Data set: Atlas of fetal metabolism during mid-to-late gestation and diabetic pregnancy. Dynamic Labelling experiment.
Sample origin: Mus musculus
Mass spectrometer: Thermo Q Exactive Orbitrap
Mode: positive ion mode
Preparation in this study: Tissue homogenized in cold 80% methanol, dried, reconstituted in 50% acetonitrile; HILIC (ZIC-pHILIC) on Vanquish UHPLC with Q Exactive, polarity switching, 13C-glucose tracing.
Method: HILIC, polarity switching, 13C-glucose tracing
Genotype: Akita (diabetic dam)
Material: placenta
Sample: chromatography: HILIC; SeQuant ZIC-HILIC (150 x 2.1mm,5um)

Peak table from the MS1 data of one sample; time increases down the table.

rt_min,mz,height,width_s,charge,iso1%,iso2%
0.76,286.859,7.5e3,44,-,-,-
0.76,228.901,5.6e3,65,-,-,-
0.76,112.125,5.3e3,24,-,-,-
0.76,314.016,5.0e3,58,-,-,-
0.76,392.823,4.9e3,44,-,-,-
0.76,178.898,4.8e3,37,-,-,-
0.76,140.959,4.6e3,61,-,-,-
0.76,269.990,3.1e3,58,-,-,-
0.76,308.849,2.6e3,65,-,-,-
0.76,112.129,2.5e3,61,-,-,-
0.76,304.825,2.2e3,31,-,-,-
0.76,148.096,2.0e3,64,-,-,-
0.76,516.752,1.9e3,24,-,-,-
0.76,302.828,1.9e3,24,-,-,-
0.76,285.179,1.8e3,51,-,-,-
0.76,396.167,1.6e3,31,-,-,-
0.82,458.794,3.7e3,48,-,-,-
0.82,180.895,3.0e3,31,-,-,-
0.82,294.031,2.6e3,51,-,-,-
0.82,246.867,1.9e3,17,-,-,-
0.82,244.190,1.8e3,27,-,-,-
0.87,226.904,1.6e4,72,-,-,-
0.87,186.912,5.0e3,68,-,-,-
0.87,279.100,2.5e3,61,-,-,-
0.87,354.008,2.4e3,61,-,-,-
0.87,342.820,2.1e3,21,-,-,-
0.87,252.996,2.0e3,58,-,-,-
0.87,448.784,1.6e3,14,-,-,-
0.87,131.070,1.5e3,20,-,-,-
0.93,129.091,2.3e3,75,-,-,-
0.93,188.909,2.2e3,24,-,-,-
0.93,331.001,1.7e3,27,-,-,-
0.98,112.109,3.3e4,60,-,-,-
0.98,198.185,2.5e3,47,-,-,-
0.98,197.117,2.0e3,41,-,-,-
0.98,85.065,2.0e3,20,-,-,-
0.98,130.049,1.7e3,30,-,-,-
0.98,302.890,1.6e3,31,-,-,-
1.04,388.195,2.2e3,47,-,-,-
1.04,241.215,2.0e3,37,-,-,-
1.09,232.117,1.9e3,34,-,-,-
1.09,650.757,1.9e3,20,-,-,-
1.09,570.454,1.8e3,30,-,-,-
1.09,229.199,1.5e3,27,-,-,-
1.09,88.112,1.5e3,20,-,-,-
1.15,103.956,2.3e3,30,-,-,-
1.15,138.091,2.0e3,40,-,-,-
1.21,163.038,2.1e3,23,-,-,-
1.21,143.070,2.1e3,30,-,-,-
1.21,209.128,2.0e3,34,-,-,-
1.26,314.901,3.3e3,30,-,-,-
1.26,507.977,2.8e3,24,-,-,-
1.26,336.324,2.3e3,40,-,-,-
1.26,300.200,2.0e3,13,-,-,-
1.32,112.099,5.7e3,54,-,-,-
1.32,658.771,3.9e3,27,-,-,-
1.32,244.932,3.6e3,75,-,-,-
1.32,306.906,3.1e3,27,-,-,-
1.32,529.922,2.8e3,24,-,-,-
1.32,272.257,2.1e3,24,-,-,-
1.37,424.862,6.8e3,37,-,-,-
1.37,356.854,5.4e3,20,-,-,-
1.37,423.959,4.7e3,27,-,-,-
1.37,412.870,3.4e3,27,-,-,-
1.37,396.847,2.9e3,20,-,-,-
1.37,573.949,2.9e3,24,-,-,-
1.37,296.917,2.7e3,27,-,-,-
1.37,614.808,2.4e3,20,-,-,-
1.37,265.917,2.0e3,30,-,-,-
1.37,252.927,2.0e3,13,-,-,-
1.37,500.822,2.0e3,20,-,-,-
1.37,123.091,2.0e3,23,-,-,-
1.37,138.066,1.7e3,16,-,-,-
1.37,128.081,1.6e3,23,-,-,-
1.43,266.914,7.5e3,37,-,-,-
1.43,112.100,6.3e3,27,-,-,-
1.43,636.790,3.2e3,24,-,-,-
1.43,288.895,2.9e3,30,-,-,-
1.43,570.844,2.3e3,17,-,-,-
1.59,216.066,8.7e3,20,-,-,-
1.65,102.091,2.9e4,37,-,-,-
1.75,193.122,6.4e4,21,-,-,-
1.75,87.399,5.5e4,18,-,-,-
1.80,199.180,7.0e4,24,-,-,-
1.85,205.085,7.0e4,61,-,-,-
1.85,112.114,6.5e4,31,-,-,-
1.85,140.106,5.1e4,28,-,-,-
1.90,754.533,6.3e4,18,-,-,-
1.90,195.137,5.9e4,21,-,-,-
1.90,90.066,5.0e4,21,-,-,-
1.95,383.216,5.2e4,13,-,-,-
1.95,83.061,4.6e4,16,-,-,-
1.95,169.122,4.5e4,9,-,-,-
1.95,130.159,4.3e4,158,-,-,-
1.95,115.075,4.0e4,13,-,-,-
1.95,419.314,2.8e4,42,-,-,-
2.00,172.096,7.2e4,16,-,-,-
2.00,186.112,6.4e4,10,-,-,-
2.00,135.101,5.8e4,19,-,-,-
2.00,102.091,4.9e4,164,-,-,-
2.00,365.206,3.9e4,19,-,-,-
2.00,313.174,3.6e4,16,-,-,-
2.00,183.101,2.8e4,13,-,-,-
2.00,98.097,2.4e4,16,-,-,-
2.06,156.102,6.8e4,13,-,-,-
2.06,167.106,4.9e4,16,-,-,-
2.06,104.053,4.2e4,13,-,-,-
2.06,195.122,3.0e4,10,-,-,-
2.06,126.091,3.0e4,22,-,-,-
2.06,149.096,2.5e4,10,-,-,-
2.11,190.107,6.9e4,16,-,-,-
2.11,286.200,5.7e4,10,-,-,-
2.11,185.128,5.3e4,13,-,-,-
2.11,206.047,4.1e4,64,-,-,-
2.11,202.180,3.9e4,39,-,-,-
2.11,213.094,2.6e4,36,-,-,-
2.11,188.175,2.6e4,33,-,-,-
2.11,168.068,1.7e4,145,-,-,-
2.11,151.096,1.5e4,30,-,-,-
2.16,90.092,4.2e4,158,-,-,-
2.16,130.065,4.0e4,30,-,-,-
2.16,115.095,3.5e4,16,-,-,-
2.16,212.032,3.4e4,80,-,-,-
2.16,141.113,3.3e4,46,-,-,-
2.16,255.144,3.3e4,13,-,-,-
2.16,212.086,3.0e4,33,-,-,-
2.16,322.270,2.2e4,10,-,-,-
2.16,332.867,2.0e4,23,-,-,-
2.16,124.043,1.5e4,13,-,-,-
2.16,80.948,1.3e4,23,-,-,-
2.16,398.839,1.3e4,20,-,-,-
2.16,124.075,1.2e4,40,-,-,-
2.16,170.081,9.4e3,23,-,-,-
2.16,284.862,9.0e3,20,-,-,-
2.16,294.872,8.7e3,23,-,-,-
2.16,350.834,7.3e3,20,-,-,-
2.16,105.074,6.5e3,119,-,-,-
2.22,146.060,3.8e4,16,-,-,-
2.22,292.034,1.2e4,20,-,-,-
2.22,175.107,9.1e3,23,-,-,-
2.22,140.959,5.3e3,17,-,-,-
2.27,198.052,3.5e4,13,-,-,-
2.27,303.198,1.4e4,57,-,-,-
2.27,197.089,7.4e3,17,-,-,-
2.27,167.070,7.3e3,13,-,-,-
2.33,208.154,7.2e4,30,1,10,-
2.33,120.055,2.0e4,13,-,-,-
2.33,134.081,1.7e4,17,-,-,-
2.33,112.051,1.6e4,24,-,-,-
2.33,186.221,1.2e4,135,-,-,-
2.33,143.081,1.2e4,20,-,-,-
2.33,204.032,1.1e4,23,-,-,-
2.33,300.180,6.9e3,51,-,-,-
2.33,226.081,6.3e3,47,-,-,-
2.33,120.044,6.0e3,13,-,-,-
2.33,228.901,5.0e3,13,-,-,-
2.33,324.091,4.7e3,17,-,-,-
2.33,462.144,4.3e3,73,-,-,-
2.38,183.112,1.2e4,24,-,-,-
2.38,127.086,8.6e3,44,-,-,-
2.38,254.101,7.0e3,44,-,-,-
2.38,109.076,6.2e3,90,-,-,-
2.38,101.079,5.9e3,37,-,-,-
2.44,136.061,5.4e4,27,-,-,-
2.44,121.966,3.7e4,14,-,-,-
2.44,169.060,1.9e4,27,-,-,-
2.44,123.964,1.6e4,14,-,-,-
2.44,220.132,1.4e4,47,-,-,-
2.44,103.956,1.3e4,17,-,-,-
2.44,213.084,1.0e4,41,-,-,-
2.44,192.065,7.5e3,47,-,-,-
2.44,81.017,6.8e3,132,-,-,-
2.44,130.957,4.6e3,14,-,-,-
2.50,86.060,6.8e4,24,-,-,-
2.50,124.087,2.8e4,20,-,-,-
2.50,161.092,1.4e4,37,-,-,-
2.50,285.289,7.2e3,13,-,-,-
2.56,130.086,4.5e4,37,-,-,-
2.56,125.070,3.1e4,27,-,-,-
2.56,221.169,2.8e4,20,2,39,-
2.56,112.108,2.5e4,40,-,-,-
2.56,183.073,1.5e4,30,-,-,-
2.56,362.021,6.6e3,60,-,-,-
2.61,302.304,1.4e4,20,-,-,-
2.61,112.117,1.4e4,126,-,-,-
2.61,128.070,1.1e4,132,-,-,-
2.61,123.040,1.0e4,17,-,-,-
2.61,125.082,7.0e3,54,-,-,-
2.61,256.058,5.3e3,67,-,-,-
2.61,85.028,5.2e3,20,-,-,-
2.61,220.181,4.8e3,77,-,-,-
2.66,175.047,6.2e4,20,-,-,-
2.66,112.116,3.6e4,139,-,-,-
2.66,79.041,2.1e4,14,-,-,-
2.66,119.060,2.1e4,20,-,-,-
2.66,170.092,1.8e4,31,-,-,-
2.66,80.050,1.6e4,24,-,-,-
2.66,108.044,1.2e4,20,-,-,-
2.66,96.045,1.2e4,17,-,-,-
2.66,266.913,1.2e4,61,-,-,-
2.66,177.065,1.1e4,20,-,-,-
2.66,112.076,1.0e4,102,-,-,-
2.66,112.120,7.0e3,90,-,-,-
2.66,356.854,6.9e3,30,-,-,-
2.66,188.070,6.7e3,20,-,-,-
2.66,168.101,6.3e3,24,-,-,-
2.66,357.988,6.2e3,51,-,-,-
2.66,402.880,5.5e3,24,-,-,-
2.66,258.278,4.5e3,24,-,-,-
2.66,250.999,4.3e3,33,-,-,-
2.66,160.075,4.3e3,20,-,-,-
2.72,123.048,3.6e4,20,-,-,-
2.72,206.080,3.4e4,24,-,-,-
2.72,112.108,3.1e4,41,-,-,-
2.72,127.050,2.5e4,31,-,-,-
2.72,123.070,2.0e4,17,-,-,-
2.72,113.109,1.9e4,54,-,-,-
2.72,252.024,1.3e4,67,-,-,-
2.72,123.075,1.2e4,17,-,-,-
2.72,113.118,9.5e3,47,-,-,-
2.72,317.995,6.1e3,51,-,-,-
2.72,811.663,5.3e3,30,-,-,-
2.72,78.034,5.3e3,17,-,-,-
2.72,354.283,4.7e3,66,-,-,-
2.72,80.025,3.3e3,20,-,-,-
2.78,296.050,1.2e4,64,-,-,-
2.78,153.059,9.0e3,14,-,-,-
2.78,318.899,5.3e3,37,-,-,-
2.84,169.061,1.3e4,24,-,-,-
2.84,112.118,8.3e3,113,-,-,-
2.84,318.299,8.0e3,17,-,-,-
2.84,117.102,7.0e3,112,-,-,-
2.84,122.060,5.2e3,90,-,-,-
2.84,663.450,3.5e3,56,-,-,-
2.84,268.125,2.8e3,20,-,-,-
2.90,150.054,5.3e4,27,-,-,-
2.90,124.039,2.5e4,37,-,-,-
2.90,147.076,1.7e4,24,-,-,-
2.90,250.092,8.9e3,21,-,-,-
2.90,170.081,6.1e3,30,-,-,-
2.90,143.106,5.8e3,66,-,-,-
2.90,242.112,5.7e3,14,-,-,-
2.90,176.091,5.3e3,20,-,-,-
2.90,88.040,4.8e3,51,-,-,-
2.90,187.096,4.0e3,34,-,-,-
2.90,157.085,3.6e3,56,-,-,-
2.90,103.087,3.0e3,30,-,-,-
2.95,88.022,5.0e4,34,-,-,-
2.95,254.116,1.3e4,24,-,-,-
2.95,146.081,1.3e4,47,-,-,-
2.95,122.023,1.0e4,14,-,-,-
2.95,280.153,8.2e3,47,-,-,-
2.95,235.011,5.4e3,37,-,-,-
2.95,213.030,5.3e3,37,-,-,-
2.95,227.101,4.7e3,69,-,-,-
2.95,98.984,4.4e3,73,-,-,-
2.95,135.080,4.3e3,43,-,-,-
2.95,334.157,3.6e3,33,-,-,-
2.95,146.165,3.4e3,36,-,-,-
3.01,142.086,6.4e4,27,1,7,-
3.01,266.137,5.5e4,37,1,13,-
3.01,200.091,9.0e3,40,-,-,-
3.01,175.107,6.8e3,27,-,-,-
3.01,264.081,6.6e3,54,-,-,-
3.01,178.053,6.3e3,51,-,-,-
3.01,208.133,6.2e3,27,-,-,-
3.01,72.045,5.9e3,39,-,-,-
3.01,258.073,4.5e3,13,-,-,-
3.01,174.148,4.2e3,20,-,-,-
3.01,226.089,3.8e3,20,-,-,-
3.01,154.044,3.1e3,13,-,-,-
3.01,206.066,2.8e3,36,-,-,-
3.06,132.065,6.2e4,50,1,9,8
3.06,90.055,5.3e4,37,-,-,-
3.06,202.107,4.5e4,27,1,11,-
3.06,244.153,4.2e4,44,1,15,-
3.06,95.061,3.8e4,96,-,-,-
3.06,171.076,3.0e4,37,-,-,-
3.06,154.061,2.6e4,26,-,-,-
3.06,192.086,2.2e4,40,-,-,-
3.06,255.144,2.1e4,27,-,-,-
3.06,182.055,1.2e4,34,-,-,-
3.06,206.117,1.2e4,33,-,-,-
3.06,109.032,1.2e4,17,-,-,-
3.06,246.113,1.1e4,30,-,-,-
3.06,248.127,9.7e3,34,-,-,-
3.06,290.195,9.2e3,40,-,-,-
3.06,328.138,8.1e3,67,-,-,-
3.06,180.087,7.2e3,30,-,-,-
3.06,286.102,7.2e3,20,-,-,-
3.06,214.063,6.0e3,46,-,-,-
3.06,308.084,5.5e3,20,-,-,-
3.06,346.221,5.3e3,46,-,-,-
3.06,245.094,4.9e3,23,-,-,-
3.06,147.080,3.6e3,49,-,-,-
3.06,215.163,3.2e3,30,-,-,-
3.12,88.076,7.2e4,49,1,6,-
3.12,162.997,2.1e4,19,-,-,-
3.12,188.037,1.5e4,40,-,-,-
3.12,126.022,1.3e4,33,-,-,-
3.12,305.084,1.1e4,33,-,-,-
3.12,211.996,9.3e3,26,-,-,-
3.12,288.179,8.1e3,43,-,-,-
3.12,215.048,6.4e3,23,-,-,-
3.12,182.048,6.3e3,30,-,-,-
3.12,156.948,5.0e3,23,-,-,-
3.12,114.128,4.8e3,73,-,-,-
3.17,239.102,1.4e4,26,-,-,-
3.17,204.086,1.4e4,36,-,-,-
3.17,205.118,1.4e4,40,-,-,-
3.17,113.071,1.2e4,30,-,-,-
3.17,340.356,9.4e3,19,-,-,-
3.17,377.144,5.3e3,23,-,-,-
3.17,168.032,5.1e3,23,-,-,-
3.17,334.111,3.9e3,16,-,-,-
3.23,283.102,9.2e3,26,-,-,-
3.23,312.129,7.0e3,29,-,-,-
3.23,212.108,6.7e3,36,-,-,-
3.23,234.981,6.6e3,16,-,-,-
3.23,236.112,5.6e3,23,-,-,-
3.23,195.137,3.9e3,46,-,-,-
3.28,113.034,2.7e4,26,-,-,-
3.28,319.164,1.9e4,36,1,26,-
3.28,156.998,1.4e4,13,-,-,-
3.28,227.028,7.3e3,20,-,-,-
3.28,236.167,5.3e3,23,-,-,-
3.28,631.800,4.6e3,16,-,-,-
3.28,253.092,4.3e3,13,-,-,-
3.28,365.126,3.8e3,30,-,-,-
3.28,294.872,3.4e3,33,-,-,-
3.33,160.133,2.8e4,36,-,-,-
3.33,120.065,2.4e4,50,-,-,-
3.33,310.163,9.8e3,43,-,-,-
3.33,214.143,7.9e3,36,-,-,-
3.33,292.034,7.8e3,46,-,-,-
3.33,122.081,6.5e3,79,-,-,-
3.33,112.125,6.4e3,69,-,-,-
3.33,214.068,5.5e3,30,-,-,-
3.33,156.065,5.1e3,50,-,-,-
3.33,143.039,4.2e3,53,-,-,-
3.33,82.945,4.1e3,29,-,-,-
3.33,180.032,4.0e3,19,-,-,-
3.33,179.125,3.7e3,66,-,-,-
3.33,294.031,3.5e3,19,-,-,-
3.33,198.042,3.4e3,13,-,-,-
3.33,81.045,3.3e3,23,-,-,-
3.39,256.117,5.0e4,39,1,14,-
3.39,131.049,2.1e4,36,-,-,-
3.39,271.113,1.2e4,26,-,-,-
3.39,257.112,1.0e4,29,-,-,-
3.39,80.948,8.7e3,52,-,-,-
3.39,372.076,7.0e3,26,-,-,-
3.39,479.189,5.0e3,13,-,-,-
3.39,133.101,4.3e3,36,-,-,-
3.39,173.136,3.9e3,46,-,-,-
3.44,246.144,3.1e4,63,1,11,-
3.44,229.117,1.1e4,46,-,-,-
3.44,268.126,4.8e3,13,-,-,-
3.44,208.063,3.8e3,26,-,-,-
3.50,269.100,1.2e4,33,-,-,-
3.50,228.133,1.2e4,33,-,-,-
3.50,360.361,8.4e3,55,-,-,-
3.50,258.107,6.1e3,23,-,-,-
3.50,268.118,5.3e3,19,-,-,-
3.50,135.116,4.6e3,59,-,-,-
3.55,294.153,2.6e4,56,1,23,-
3.55,300.173,1.0e4,56,-,-,-
3.55,140.959,9.8e3,36,-,-,-
3.55,316.135,9.1e3,49,-,-,-
3.55,342.371,5.2e3,36,-,-,-
3.55,322.155,4.8e3,29,-,-,-
3.55,254.110,4.6e3,13,-,-,-
3.55,361.137,4.5e3,13,-,-,-
3.55,227.200,4.3e3,29,-,-,-
3.55,208.096,4.1e3,23,-,-,-
3.55,117.070,4.1e3,29,-,-,-
3.55,278.968,4.0e3,17,-,-,-
3.55,193.158,3.9e3,29,-,-,-
3.61,274.164,3.8e4,46,-,-,-
3.61,146.027,1.1e4,26,-,-,-
3.61,139.042,1.0e4,20,-,-,-
3.61,232.128,8.6e3,45,-,-,-
3.61,224.073,6.4e3,26,-,-,-
3.61,135.002,5.6e3,17,-,-,-
3.61,226.068,5.6e3,33,-,-,-
3.61,100.022,5.5e3,20,-,-,-
3.61,112.099,4.8e3,79,-,-,-
3.61,335.156,4.5e3,33,-,-,-
3.61,118.068,3.6e3,50,-,-,-
3.66,164.037,9.1e3,23,-,-,-
3.66,219.136,6.1e3,16,-,-,-
3.66,248.007,4.3e3,13,-,-,-
3.72,125.082,1.6e4,13,-,-,-
3.72,126.066,1.6e4,49,-,-,-
3.72,74.060,1.5e4,145,-,-,-
3.72,258.169,1.0e4,13,-,-,-
3.72,101.017,9.9e3,23,-,-,-
3.72,137.058,7.9e3,20,-,-,-
3.72,244.932,7.2e3,119,-,-,-
3.72,341.120,7.0e3,20,-,-,-
